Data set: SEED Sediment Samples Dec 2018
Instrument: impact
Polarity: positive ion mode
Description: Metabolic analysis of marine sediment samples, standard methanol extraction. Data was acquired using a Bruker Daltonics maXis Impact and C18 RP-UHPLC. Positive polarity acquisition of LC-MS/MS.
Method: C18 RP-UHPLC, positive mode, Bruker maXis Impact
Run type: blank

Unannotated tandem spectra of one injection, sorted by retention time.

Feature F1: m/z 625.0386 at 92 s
# peak_mz	height
477.9886	4.9
540.0060	13.1
622.0287	100.0
623.0314	17.2

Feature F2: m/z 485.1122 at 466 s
# peak_mz	height
80.9466	3.8
300.0690	2.9
485.1133	100.0

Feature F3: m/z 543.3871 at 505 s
# peak_mz	height
196.8628	4.1
256.2612	12.6
257.2641	7.7
311.2942	13.6
540.5317	6.9
541.5478	4.8
543.3857	100.0

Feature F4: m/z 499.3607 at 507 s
# peak_mz	height
499.2781	4.4
499.3628	100.0

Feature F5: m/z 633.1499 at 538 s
# peak_mz	height
223.0627	7.4
224.0631	4.2
268.9953	2.8
281.0492	2.8
301.0612	2.9
355.0694	5.6
356.0701	3.2
357.0682	9.2
358.0691	5.3
633.1495	100.0

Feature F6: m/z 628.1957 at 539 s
# peak_mz	height
223.0628	48.3
266.9983	22.5
281.0497	30.8
285.0098	27.5
299.0598	33.1
355.0688	100.0
356.0709	29.4
357.0689	29.4
359.0284	22.3
371.0968	16.0

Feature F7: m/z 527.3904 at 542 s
# peak_mz	height
184.8879	11.9
527.3926	100.0

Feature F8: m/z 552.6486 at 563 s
# peak_mz	height
184.8843	11.8
284.8168	6.6
298.3422	5.2
346.7840	6.3
550.6296	100.0

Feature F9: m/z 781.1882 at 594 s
# peak_mz	height
149.0419	2.8
223.0621	2.3
281.0529	3.1
342.7727	2.1
355.0692	6.9
356.0706	4.6
357.0667	7.1
372.0987	2.1
373.0983	2.0
781.1884	100.0

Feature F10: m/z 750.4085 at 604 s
# peak_mz	height
190.9082	5.5
709.3147	4.0
709.3805	100.0
710.3889	43.6
711.3806	60.5
712.3863	27.7
713.3774	4.0

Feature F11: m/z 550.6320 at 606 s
# peak_mz	height
184.8887	10.7
298.3502	4.2
548.3911	4.1
550.6283	100.0

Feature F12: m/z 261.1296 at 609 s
# peak_mz	height
189.0904	5.7
261.1303	100.0

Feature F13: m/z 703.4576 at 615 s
# peak_mz	height
82.9430	6.2
196.8637	10.7
206.8900	7.8
242.8433	5.7
284.8086	10.0
355.0682	5.6
356.0809	5.4
701.4409	5.3
703.4572	100.0

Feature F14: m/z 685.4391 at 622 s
# peak_mz	height
158.9619	5.6
184.8870	5.7
190.9016	3.9
685.4352	100.0

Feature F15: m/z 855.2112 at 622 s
# peak_mz	height
190.9026	8.3
223.0618	12.1
281.0522	8.2
299.0592	8.2
341.0183	10.8
342.0115	7.2
355.0694	31.1
356.0703	23.4
357.0659	24.9
855.2117	100.0

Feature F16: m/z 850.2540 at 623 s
# peak_mz	height
223.0641	15.6
281.0528	15.8
341.0187	13.6
355.0690	100.0
356.0699	34.1
357.0742	16.5
359.0257	21.9
371.0993	48.3
372.1045	13.4
429.0894	19.0

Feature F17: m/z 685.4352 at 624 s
# peak_mz	height
190.8999	12.8
685.4339	100.0

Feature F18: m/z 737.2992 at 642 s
# peak_mz	height
163.0051	5.9
206.8887	5.5
217.1071	5.2
457.2506	13.8
569.3809	100.0
570.3829	38.5
571.3859	8.0
620.5196	7.0
735.4714	6.2

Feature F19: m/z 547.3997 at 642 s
# peak_mz	height
163.0016	8.5
193.0117	55.9
194.0162	14.9
204.9816	10.4
218.9195	8.7
305.1373	100.0
306.1423	16.2
323.1452	8.8
545.3665	29.7

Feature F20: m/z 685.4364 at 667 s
# peak_mz	height
685.4363	100.0

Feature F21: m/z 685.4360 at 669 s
# peak_mz	height
685.4357	100.0

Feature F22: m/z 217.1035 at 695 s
# peak_mz	height
80.9463	13.7
82.9437	10.6
92.9017	7.2
94.8988	5.4
133.9281	5.4
217.1032	100.0

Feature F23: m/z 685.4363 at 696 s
# peak_mz	height
158.9619	2.2
162.9997	1.2
196.8644	1.2
216.9171	2.4
226.9512	1.7
685.4360	100.0

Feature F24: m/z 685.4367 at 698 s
# peak_mz	height
80.9478	1.6
90.9735	1.4
158.9621	1.7
175.0319	0.9
206.8918	0.8
216.9215	2.6
226.9518	0.9
299.1264	1.0
683.3654	0.9
685.4369	100.0

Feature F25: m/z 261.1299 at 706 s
# peak_mz	height
189.0918	3.3
259.1167	3.5
261.1301	100.0

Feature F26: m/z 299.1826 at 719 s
# peak_mz	height
184.8900	8.0
253.1760	17.7
254.1777	6.2
255.1319	10.9
282.2836	5.9
299.1823	100.0

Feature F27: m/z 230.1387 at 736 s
# peak_mz	height
96.9381	5.6
107.0594	35.2
118.9472	5.5
118.9672	5.7
124.0865	100.0
148.0844	46.5
149.0825	17.9
172.0859	6.7
189.1089	16.3
230.1391	98.2
